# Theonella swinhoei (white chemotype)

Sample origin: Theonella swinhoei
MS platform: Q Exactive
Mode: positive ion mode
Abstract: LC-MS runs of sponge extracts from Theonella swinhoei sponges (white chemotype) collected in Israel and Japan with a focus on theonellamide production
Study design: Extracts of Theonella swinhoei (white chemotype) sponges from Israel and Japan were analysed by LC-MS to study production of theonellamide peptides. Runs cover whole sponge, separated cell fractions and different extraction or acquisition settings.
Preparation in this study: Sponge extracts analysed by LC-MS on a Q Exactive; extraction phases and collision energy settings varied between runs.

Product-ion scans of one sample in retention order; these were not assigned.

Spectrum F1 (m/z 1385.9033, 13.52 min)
{"mass": [1385.898, 1237.012, 1200.216, 1073.294, 717.442, 479.789, 264.077, 250.033, 212.750, 103.123],
 "abundance": [999, 52, 48, 43, 58, 42, 45, 38, 41, 38]}

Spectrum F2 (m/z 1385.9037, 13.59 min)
{"mass": [1385.899, 1336.300, 1160.691, 717.453, 691.437, 223.171, 160.110, 105.060],
 "abundance": [999, 34, 32, 46, 55, 25, 23, 25]}

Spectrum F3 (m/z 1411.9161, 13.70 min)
{"mass": [1411.916, 1189.359, 1128.667, 1099.814, 1047.068, 931.125, 892.749, 718.454, 717.447, 709.896, 325.102, 98.923],
 "abundance": [999, 41, 42, 33, 33, 33, 32, 50, 55, 32, 37, 29]}

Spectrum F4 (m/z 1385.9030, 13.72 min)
{"mass": [1385.895, 718.453, 691.440, 648.670, 596.297, 198.936, 110.042],
 "abundance": [999, 129, 181, 119, 111, 106, 85]}

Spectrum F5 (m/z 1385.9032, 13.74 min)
{"mass": [1385.902, 1102.688, 1101.676, 993.318, 691.428, 569.947, 322.966, 194.816, 120.837],
 "abundance": [999, 52, 40, 35, 97, 31, 27, 26, 25]}

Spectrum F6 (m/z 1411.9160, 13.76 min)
{"mass": [1411.916, 1128.201, 876.322, 718.456, 717.458, 672.988, 458.828, 271.047, 140.018, 136.136],
 "abundance": [999, 19, 20, 21, 70, 20, 25, 17, 17, 14]}

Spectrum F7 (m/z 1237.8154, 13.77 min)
{"mass": [636.414, 635.412, 627.396, 626.394, 625.391, 92.091],
 "abundance": [79, 148, 60, 366, 999, 62]}

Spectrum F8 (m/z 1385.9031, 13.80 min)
{"mass": [1385.901, 717.453, 692.436, 691.436],
 "abundance": [999, 38, 37, 108]}

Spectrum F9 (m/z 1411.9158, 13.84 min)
{"mass": [1411.917, 1176.705, 1127.680, 718.451, 717.455, 683.313, 513.289, 461.828, 263.199, 223.170, 215.851],
 "abundance": [999, 21, 38, 25, 103, 21, 23, 18, 23, 22, 17]}

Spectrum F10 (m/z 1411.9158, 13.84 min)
{"mass": [1411.918, 956.018, 860.892, 717.448, 709.122, 495.324, 359.108, 304.172, 284.345, 223.169, 120.081],
 "abundance": [999, 27, 32, 140, 26, 33, 25, 26, 28, 25, 22]}

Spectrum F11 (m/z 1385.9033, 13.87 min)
{"mass": [1385.901, 1159.712, 1101.643, 846.706, 691.438, 618.586, 500.082, 257.878],
 "abundance": [999, 37, 30, 28, 47, 26, 27, 22]}

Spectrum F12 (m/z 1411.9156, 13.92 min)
{"mass": [1411.916, 718.452, 717.456, 297.905, 101.087, 100.939],
 "abundance": [999, 34, 125, 29, 33, 28]}
